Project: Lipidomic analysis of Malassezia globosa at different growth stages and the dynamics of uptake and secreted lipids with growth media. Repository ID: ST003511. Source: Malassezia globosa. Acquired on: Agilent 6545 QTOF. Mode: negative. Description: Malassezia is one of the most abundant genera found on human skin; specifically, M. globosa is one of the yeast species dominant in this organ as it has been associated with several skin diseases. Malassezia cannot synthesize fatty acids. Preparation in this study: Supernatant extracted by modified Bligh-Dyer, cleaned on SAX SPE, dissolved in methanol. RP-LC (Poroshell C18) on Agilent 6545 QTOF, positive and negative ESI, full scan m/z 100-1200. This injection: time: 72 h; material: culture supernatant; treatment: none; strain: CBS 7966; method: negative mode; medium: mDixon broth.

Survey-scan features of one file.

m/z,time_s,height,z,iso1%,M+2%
297.245,175,9.1e2,-,-,-
221.024,175,1.2e3,-,-,-
174.828,176,1.8e3,-,-,-
104.997,177,9.3e2,-,-,-
175.004,177,8.9e2,-,-,-
182.921,178,9.1e2,-,-,-
225.796,180,1.0e3,-,-,-
219.030,180,1.2e3,-,-,-
179.014,181,1.0e3,-,-,-
342.266,183,1.1e3,-,-,-
369.277,183,1.0e3,-,-,-
361.259,183,9.2e2,-,-,-
177.016,185,1.7e3,-,-,-
201.023,185,9.8e2,-,-,-
116.026,187,1.3e3,-,-,-
221.800,187,1.4e3,-,-,-
1053.868,187,9.6e2,-,-,-
174.007,187,9.6e2,-,-,-
247.025,189,9.5e2,-,-,-
157.871,192,1.3e3,-,-,-
146.965,193,1.2e3,-,-,-
297.244,197,1.1e3,-,-,-
121.041,197,1.1e3,-,-,-
324.256,198,1.7e3,-,-,-
311.169,198,1.8e3,-,-,-
221.024,200,1.2e3,-,-,-
146.966,200,1.2e3,-,-,-
233.009,200,1.0e3,-,-,-
176.020,202,1.4e3,-,-,-
295.229,203,1.3e3,-,-,-
247.023,203,1.3e3,-,-,-
421.297,205,1.1e3,-,-,-
148.007,205,9.1e2,-,-,-
375.293,206,1.3e3,-,-,-
109.041,206,1.4e3,-,-,-
119.025,207,1.1e3,-,-,-
225.795,208,9.8e2,-,-,-
179.014,208,9.7e2,-,-,-
395.293,208,1.1e3,-,-,-
247.025,210,9.5e2,-,-,-
255.234,211,1.0e3,-,-,-
368.282,213,1.1e3,-,-,-
104.021,213,9.5e2,-,-,-
336.256,214,1.7e3,-,-,-
107.025,214,1.5e3,-,-,-
174.006,214,1.4e3,-,-,-
284.269,214,9.8e2,-,-,-
113.003,215,8.9e2,-,-,-
435.314,215,2.1e3,-,-,-
121.041,215,9.7e2,-,-,-
436.317,216,1.1e3,-,-,-
246.027,217,1.0e3,-,-,-
220.027,217,1.9e3,-,-,-
339.329,217,1.1e3,-,-,-
225.796,218,1.1e3,-,-,-
163.908,219,1.0e3,-,-,-
362.272,219,1.7e3,1,31,-
182.989,219,1.2e3,-,-,-
201.023,220,1.4e3,-,-,-
104.997,220,1.0e3,-,-,-
187.003,220,9.4e2,-,-,-
140.025,220,8.9e2,-,-,-
155.874,221,1.6e3,-,-,-
177.017,221,1.1e3,-,-,-
174.024,221,1.0e3,-,-,-
121.041,221,9.5e2,-,-,-
147.008,222,1.1e3,-,-,-
175.022,223,1.1e3,-,-,-
130.997,223,1.3e3,-,-,-
163.908,224,9.0e2,-,-,-
475.095,224,1.3e3,-,-,-
356.263,225,1.5e3,-,-,-
348.233,225,9.9e2,-,-,-
338.252,225,1.6e3,-,-,-
473.098,225,1.4e3,-,-,-
625.517,225,1.2e3,1,47,-
426.250,225,9.6e2,-,-,-
255.233,225,9.1e2,-,-,-
380.243,225,1.2e3,-,-,-
400.270,226,1.4e3,1,37,-
375.252,226,1.2e3,1,26,-
397.233,226,1.1e3,-,-,-
426.265,226,1.0e3,1,44,-
451.308,226,1.3e3,-,-,-
105.017,227,1.1e3,-,-,-
116.026,228,1.3e3,-,-,-
175.003,229,1.3e3,-,-,-
233.009,230,9.1e2,-,-,-
179.015,232,9.4e2,-,-,-
247.026,232,8.9e2,-,-,-
140.025,232,9.0e2,-,-,-
295.229,233,1.3e3,-,-,-
132.013,233,1.6e3,-,-,-
107.025,234,1.6e3,-,-,-
247.024,234,9.4e2,-,-,-
177.017,235,1.3e3,-,-,-
157.871,237,1.2e3,-,-,-
248.024,237,1.2e3,-,-,-
255.233,237,9.8e2,-,-,-
218.032,239,1.0e3,-,-,-
955.969,239,1.8e3,-,-,-
187.003,241,1.1e3,-,-,-
148.007,241,1.0e3,-,-,-
879.610,241,9.6e2,-,-,-
293.180,242,1.0e3,-,-,-
121.040,242,1.2e3,-,-,-
473.285,242,1.2e3,1,42,-
109.041,243,1.3e3,-,-,-
130.000,244,9.6e2,-,-,-
146.965,245,1.1e3,-,-,-
384.245,245,1.1e3,-,-,-
343.232,246,1.0e3,-,-,-
387.238,246,1.0e3,-,-,-
385.240,247,1.4e3,-,-,-
107.025,249,1.3e3,-,-,-
157.015,249,1.8e3,-,-,-
146.967,249,1.0e3,-,-,-
171.831,251,1.7e3,-,-,-
105.017,252,1.1e3,-,-,-
107.026,252,1.5e3,-,-,-
129.021,254,1.0e3,-,-,-
426.286,254,1.0e3,-,-,-
255.234,254,1.1e3,-,-,-
315.254,254,1.1e3,-,-,-
364.270,254,8.9e2,-,-,-
406.259,255,1.0e3,-,-,-
401.267,255,1.5e3,-,-,-
423.250,255,9.0e2,-,-,-
501.111,255,9.0e2,-,-,-
382.279,256,9.2e2,-,-,-
157.872,257,1.0e3,-,-,-
221.024,257,1.1e3,-,-,-
218.032,260,1.2e3,-,-,-
248.023,260,9.6e2,-,-,-
284.268,260,1.1e3,-,-,-
105.017,261,1.3e3,-,-,-
174.828,262,1.8e3,-,-,-
113.003,262,9.6e2,-,-,-
161.004,264,1.0e3,-,-,-
201.022,265,1.3e3,-,-,-
233.009,266,1.2e3,-,-,-
174.007,267,1.0e3,-,-,-
264.967,268,1.2e3,-,-,-
1055.864,268,1.0e3,-,-,-
339.274,269,1.1e3,-,-,-
113.003,270,9.1e2,-,-,-
220.028,272,1.1e3,-,-,-
146.965,272,9.6e2,-,-,-
140.025,272,9.4e2,-,-,-
147.010,273,8.9e2,-,-,-
116.026,274,1.4e3,-,-,-
221.800,276,1.1e3,-,-,-
201.022,278,1.5e3,-,-,-
219.027,278,1.0e3,-,-,-
130.000,280,1.1e3,-,-,-
149.004,281,1.1e3,-,-,-
119.025,281,1.0e3,-,-,-
223.798,284,1.7e3,-,-,-
221.025,284,1.3e3,-,-,-
105.017,284,1.3e3,-,-,-
839.588,286,1.9e3,-,-,-
179.013,287,1.2e3,-,-,-
114.936,287,1.0e3,-,-,-
109.041,288,1.6e3,-,-,-
175.004,290,1.7e3,-,-,-
187.003,290,1.0e3,-,-,-
297.245,292,2.2e3,-,-,-
955.971,292,1.7e3,-,-,-
147.009,294,1.1e3,-,-,-
190.019,294,1.1e3,-,-,-
352.287,298,2.0e3,-,-,-
105.017,298,1.4e3,-,-,-
232.013,299,9.4e2,-,-,-
160.008,299,1.2e3,-,-,-
174.024,299,1.2e3,-,-,-
180.923,300,1.3e3,-,-,-
414.303,300,1.1e3,-,-,-
155.874,302,1.5e3,-,-,-
247.025,303,1.2e3,-,-,-
129.021,303,1.6e3,-,-,-
246.027,305,1.4e3,-,-,-
116.025,306,1.3e3,-,-,-
176.020,307,1.3e3,-,-,-
104.021,309,1.0e3,-,-,-
148.007,310,1.3e3,-,-,-
221.023,311,1.0e3,-,-,-
218.032,312,1.2e3,-,-,-
983.993,312,9.7e2,-,-,-
225.795,312,9.2e2,-,-,-
187.003,313,1.3e3,-,-,-
174.007,313,1.3e3,-,-,-
219.029,313,1.3e3,-,-,-
340.204,313,9.1e2,-,-,-
263.035,313,1.1e3,-,-,-
311.297,313,1.0e3,-,-,-
161.004,314,9.2e2,-,-,-
255.234,314,9.7e2,-,-,-
130.000,315,1.3e3,-,-,-
235.024,315,1.2e3,-,-,-
160.009,316,1.2e3,-,-,-
